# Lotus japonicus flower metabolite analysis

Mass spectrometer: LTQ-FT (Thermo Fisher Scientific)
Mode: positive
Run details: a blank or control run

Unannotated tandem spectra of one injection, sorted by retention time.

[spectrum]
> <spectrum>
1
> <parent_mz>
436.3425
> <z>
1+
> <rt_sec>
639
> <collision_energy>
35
#mass	intensity
390.9781	1000
391.9989	237

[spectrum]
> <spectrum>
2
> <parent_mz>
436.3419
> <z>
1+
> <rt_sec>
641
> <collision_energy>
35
#mass	intensity
390.9358	1000
391.9707	230

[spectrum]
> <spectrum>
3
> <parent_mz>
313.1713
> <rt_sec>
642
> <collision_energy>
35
#mass	intensity
267.0752	1000
194.1373	266
268.1076	217
295.8679	137
293.8529	105
265.8369	85
232.9986	80
296.9310	74
272.8060	65
294.8857	64
283.8448	62
195.2135	47
225.9624	43
251.1165	42
288.7707	41

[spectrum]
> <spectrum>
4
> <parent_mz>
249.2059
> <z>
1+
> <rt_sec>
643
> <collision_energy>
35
#mass	intensity
172.9461	1000
114.9822	306
117.0124	130
174.0000	92
174.9993	79
101.1041	51

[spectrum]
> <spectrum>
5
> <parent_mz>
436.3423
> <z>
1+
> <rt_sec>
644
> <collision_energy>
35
#mass	intensity
390.9213	1000
391.9578	208

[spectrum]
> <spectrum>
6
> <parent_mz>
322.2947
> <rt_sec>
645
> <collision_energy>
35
#mass	intensity
268.1263	1000
279.9290	477
275.8130	432
282.0244	264
280.9918	249
303.7233	231
276.8835	231
304.9645	184
274.9348	177
305.9846	160
286.9601	129
302.8058	118
279.0273	75
297.6826	71
262.8847	68
293.2343	64
149.1293	61
293.8741	54
248.9841	50
266.0707	42
211.7972	41

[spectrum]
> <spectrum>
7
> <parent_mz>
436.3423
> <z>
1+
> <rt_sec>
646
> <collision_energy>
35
#mass	intensity
390.9967	1000
391.9879	237
390.3888	98

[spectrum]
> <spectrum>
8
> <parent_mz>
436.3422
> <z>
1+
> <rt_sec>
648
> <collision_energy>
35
#mass	intensity
390.9644	1000
391.9817	263

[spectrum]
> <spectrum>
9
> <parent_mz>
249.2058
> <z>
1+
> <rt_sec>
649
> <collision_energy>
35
#mass	intensity
173.0625	1000
114.9662	338
117.1198	127
174.1145	89
175.0267	82
100.9963	59
230.8702	50

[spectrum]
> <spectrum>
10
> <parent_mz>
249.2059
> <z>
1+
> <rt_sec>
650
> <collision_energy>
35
#mass	intensity
172.9442	1000
114.9551	332
173.9429	108
117.0288	108
174.9566	88
231.0123	57
100.9838	56

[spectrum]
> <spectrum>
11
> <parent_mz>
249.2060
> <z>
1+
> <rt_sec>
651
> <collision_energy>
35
#mass	intensity
173.0214	1000
114.9653	330
117.0119	137
174.0537	124
175.0061	70
230.9272	67
100.9545	65

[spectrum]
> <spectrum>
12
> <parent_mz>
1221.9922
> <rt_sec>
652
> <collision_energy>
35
#mass	intensity
1089.9460	1000
989.9596	406
877.8733	251
1090.9827	202
978.0325	162
991.0480	156
889.9412	113
777.9680	69
979.0204	51
878.9415	49
866.9305	44
865.9280	43
766.0408	42
